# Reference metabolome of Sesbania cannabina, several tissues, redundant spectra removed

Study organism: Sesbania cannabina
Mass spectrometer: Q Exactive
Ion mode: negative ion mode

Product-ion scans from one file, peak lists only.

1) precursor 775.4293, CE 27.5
- VS (> 70 %): 775.4268
- S (30–70 %): 75.0075 85.0282 631.3845
- M (10–30 %): 69.9276 78.9577 96.9588 113.0234 455.3532 632.3854
- W (≤ 10 %): 61.9869 71.0125 99.0078 293.2110

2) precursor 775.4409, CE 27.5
- VS (> 70 %): 59.0127 211.1325 223.9482 277.2179
- S (30–70 %): 55.9624 96.8574 148.8653 363.1055 546.4130

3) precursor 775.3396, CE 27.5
- VS (> 70 %): 387.1663
- S (30–70 %): 59.0126
- W (≤ 10 %): 71.0126 89.0233 101.0233 163.1118 207.1023 388.1697

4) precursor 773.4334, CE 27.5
- VS (> 70 %): 183.1384 773.4330
- S (30–70 %): 327.2177
- M (10–30 %): 59.0126 171.1021 211.1333 229.1441 253.0924
- W (≤ 10 %): 71.0126 101.0234 165.1276 209.1178 291.1971 309.2067

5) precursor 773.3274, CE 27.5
- VS (> 70 %): 96.9589
- W (≤ 10 %): 78.9577 79.9561

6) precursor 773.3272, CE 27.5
- VS (> 70 %): 96.9589
- W (≤ 10 %): 78.9578 79.9561

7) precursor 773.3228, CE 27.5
- VS (> 70 %): 183.0268 371.1687
- S (30–70 %): 59.0126 71.0126 83.0128 311.1477 329.1585 355.1377 373.1480
- M (10–30 %): 99.0077 101.0233 112.0156 166.9957 167.1044

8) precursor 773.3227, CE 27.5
- VS (> 70 %): 59.0125
- S (30–70 %): 71.0125 73.0282 101.0233 113.0233
- M (10–30 %): 83.0126 85.0282 89.0232 119.0339 161.0447 583.3110
- W (≤ 10 %): 143.0342 209.1176 601.3228

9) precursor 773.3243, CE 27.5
- VS (> 70 %): 59.0125
- M (10–30 %): 71.0126 73.0282 89.0232 101.0232 113.0233 583.3128
- W (≤ 10 %): 85.0283 119.0339 143.0343 161.0446 179.0554 601.3248 643.3331

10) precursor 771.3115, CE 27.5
- VS (> 70 %): 96.9589

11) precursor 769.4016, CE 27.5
- VS (> 70 %): 197.1178 769.4017
- W (≤ 10 %): 59.0126 69.0332 71.0124 101.0232 171.1017 179.1068 183.1385 225.1122 241.1075 253.0924 291.1975 309.2068

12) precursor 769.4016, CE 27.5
- VS (> 70 %): 769.4010
- S (30–70 %): 197.1177
- M (10–30 %): 59.0124 207.1021 209.1176 225.1128 243.1233
- W (≤ 10 %): 71.0125 99.0075 163.1114 181.1229 199.1334 309.2070 479.2177

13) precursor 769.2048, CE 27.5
- VS (> 70 %): 59.0125
- S (30–70 %): 85.0283 95.0127 111.0077 127.0391 139.0027 199.0242
- M (10–30 %): 71.0126 109.0284 113.0233 145.0495 155.0339 345.0826 387.0931

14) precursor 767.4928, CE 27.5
- VS (> 70 %): 88.9868
- M (10–30 %): 60.9918
- W (≤ 10 %): 88.0029 89.0231 160.0397

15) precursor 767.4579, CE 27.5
- VS (> 70 %): 211.1334
- S (30–70 %): 277.2173
- M (10–30 %): 59.0125
- W (≤ 10 %): 69.9322 80.9639 183.1384 212.1377 253.0929 278.2208 447.2224

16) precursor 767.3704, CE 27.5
- VS (> 70 %): 59.0126 71.0126 113.0234 267.0718 309.2075 517.1934
- S (30–70 %): 61.9871 75.0075 85.0281 96.9591 249.0621
- M (10–30 %): 87.0076 99.0077 101.0236

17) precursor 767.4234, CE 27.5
- VS (> 70 %): 72.9918 88.9868
- S (30–70 %): 89.0232 195.1385 767.4230
- M (10–30 %): 60.9917 197.1176 309.2075
- W (≤ 10 %): 59.0126 89.9901 90.9911 91.0024 101.0231 177.1281

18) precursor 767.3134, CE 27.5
- VS (> 70 %): 767.3123
- S (30–70 %): 59.0126 71.0126 85.0282 113.0234 267.0724 517.1928
- M (10–30 %): 75.0076 87.0077 99.0076 249.0610 309.2081
- W (≤ 10 %): 72.9919 89.0231

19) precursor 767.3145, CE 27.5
- VS (> 70 %): 767.3101
- S (30–70 %): 59.0125 71.0126 85.0283 113.0233 267.0722 517.1933
- M (10–30 %): 75.0074 87.0077 89.0234 99.0077 249.0619
- W (≤ 10 %): 72.9917 101.0229

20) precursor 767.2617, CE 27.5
- VS (> 70 %): 767.2617
- S (30–70 %): 59.0125 71.0126 85.0283 113.0234
- M (10–30 %): 75.0074 99.0076 249.0617 267.0721
- W (≤ 10 %): 57.0334 72.9916 87.0076 89.0232 95.0125

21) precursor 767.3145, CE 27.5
- VS (> 70 %): 767.3101
- S (30–70 %): 59.0125 71.0126 85.0283 113.0233 267.0722 517.1933
- M (10–30 %): 75.0074 87.0077 89.0234 99.0077 249.0619
- W (≤ 10 %): 72.9917 101.0229

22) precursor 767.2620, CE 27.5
- VS (> 70 %): 767.2619
- S (30–70 %): 59.0125 71.0126 85.0283 113.0234 267.0724
- M (10–30 %): 75.0075 87.0076 99.0076 249.0614
- W (≤ 10 %): 57.0332 72.9918 95.0129 499.1837

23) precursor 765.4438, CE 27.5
- VS (> 70 %): 765.4435
- M (10–30 %): 59.0125 71.0126 75.0075 85.0283 89.0232 99.0077
- W (≤ 10 %): 57.0332 72.9918 87.0076 95.0127 101.0231 113.0233 116.9273

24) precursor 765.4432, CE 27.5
- VS (> 70 %): 765.4432
- M (10–30 %): 59.0126 71.0126 75.0074 85.0282 99.0075
- W (≤ 10 %): 61.9868 72.9918 83.0125 89.0230 96.9588 101.0232 113.0234 171.1022

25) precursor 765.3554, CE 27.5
- VS (> 70 %): 289.1811 307.1917
- S (30–70 %): 59.0125 71.0126 397.1346 415.1458
- M (10–30 %): 85.0283 89.0232 101.0232 113.0230 119.0338 209.1178 235.0825 245.1909

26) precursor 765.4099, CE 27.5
- VS (> 70 %): 80.9639 765.4097
- M (10–30 %): 79.9560 94.9796 164.9854 225.0069
- W (≤ 10 %): 71.0125 78.9847 106.9796 122.9745 134.9749 148.9906 152.9854 183.1384

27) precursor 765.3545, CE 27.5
- VS (> 70 %): 88.9868
- M (10–30 %): 60.9918 89.0232
- W (≤ 10 %): 88.0028

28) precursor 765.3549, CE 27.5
- VS (> 70 %): 88.9868
- S (30–70 %): 89.0232
- M (10–30 %): 60.9918
- W (≤ 10 %): 87.0076 88.0027

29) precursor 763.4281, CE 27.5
- VS (> 70 %): 763.4279
- S (30–70 %): 75.0075
- M (10–30 %): 85.0283 113.0233
- W (≤ 10 %): 55.0175 57.0333 59.0125 71.0126 72.9918 99.0077 171.1024 211.1332 455.3530 569.3827

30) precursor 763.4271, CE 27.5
- VS (> 70 %): 763.4276
- M (10–30 %): 59.0125 71.0126 75.0075 89.0232 99.0076
- W (≤ 10 %): 68.9968 72.9917 83.0125 85.0283 95.0127 101.0233 113.0234 131.0341
